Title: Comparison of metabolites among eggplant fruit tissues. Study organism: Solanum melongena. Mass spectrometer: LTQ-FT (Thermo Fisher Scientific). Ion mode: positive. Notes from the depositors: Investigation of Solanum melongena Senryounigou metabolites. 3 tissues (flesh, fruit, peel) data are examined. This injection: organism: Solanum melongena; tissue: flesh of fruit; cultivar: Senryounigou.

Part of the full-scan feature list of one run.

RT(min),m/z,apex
6.43,381.079,2.8e4
6.43,723.196,1.2e4
6.43,378.035,5.0e3
6.43,381.085,4.1e3
6.43,381.070,3.6e3
6.47,360.150,2.3e4
6.47,702.267,2.2e4
6.47,360.155,3.8e3
6.47,360.141,3.5e3
6.51,1044.383,4.7e3
6.51,685.240,4.6e3
6.51,522.203,4.4e3
6.54,458.187,1.5e4
6.54,235.180,4.0e3
6.54,264.071,3.9e3
6.54,1065.312,3.9e3
6.66,235.181,4.4e3
6.84,1118.727,4.2e3
6.97,638.216,8.9e3
7.06,235.180,3.1e3
7.11,380.032,4.4e3
7.25,1139.655,8.5e3
7.25,380.032,4.8e3
7.67,235.180,5.2e3
8.02,235.181,4.4e3
9.35,235.180,4.5e3
9.92,380.032,4.2e3
10.07,235.181,4.8e3
10.12,380.032,4.2e3
10.58,235.181,4.5e3
11.34,1146.758,3.1e3
11.53,625.276,3.2e3
11.58,380.301,3.1e3
11.63,173.128,4.5e3
11.63,1232.799,3.6e3
12.00,235.181,4.6e3
12.00,173.128,3.9e3
12.04,378.038,3.6e3
12.04,609.295,2.9e3
12.33,609.255,2.9e3
12.43,380.032,4.4e3
12.63,538.127,4.1e3
12.88,286.092,3.8e3
13.03,810.416,1.3e4
13.18,1146.757,2.9e3
13.38,631.199,3.5e3
13.43,235.180,6.3e3
14.01,166.086,4.0e3
14.06,207.113,4.2e3
14.06,556.364,2.9e3
14.20,235.181,6.6e3
14.63,462.107,6.9e3
14.67,235.181,6.3e3
14.71,251.139,3.1e4
14.71,251.141,8.7e3
14.71,251.135,8.1e3
14.71,251.131,6.1e3
14.71,251.133,5.6e3
14.71,251.143,4.9e3
14.71,251.136,4.9e3
15.26,235.181,6.4e3
15.45,235.181,6.1e3
15.54,354.118,8.0e3
15.63,660.171,8.3e4
15.63,660.186,1.2e4
15.63,378.035,7.0e3
15.63,235.181,6.4e3
15.63,330.078,3.2e3
15.63,330.082,3.1e3
15.67,380.032,5.1e3
15.71,235.180,7.3e3
15.81,444.141,5.3e3
15.95,517.156,7.7e3
16.14,444.140,3.9e3
16.18,810.918,1.1e4
16.27,205.097,6.1e3
16.56,609.281,2.2e4
16.56,603.218,6.9e3
16.60,265.155,1.2e4
16.65,1012.252,4.7e3
16.79,235.180,8.5e3
16.93,378.035,9.3e3
16.93,610.284,5.5e3
16.98,1118.724,8.1e3
17.07,603.218,6.6e3
17.21,235.180,8.4e3
17.21,1012.252,6.0e3
17.35,235.181,8.1e3
17.35,355.084,3.2e3
17.39,408.180,3.1e3
17.47,964.380,3.5e3
17.51,726.224,4.2e4
17.51,372.129,2.2e4
17.51,727.245,3.0e3
17.55,355.106,8.6e4
17.55,355.098,6.2e4
17.55,177.549,1.8e4
17.55,177.547,6.3e3
17.55,356.094,4.6e3
17.55,177.553,4.4e3
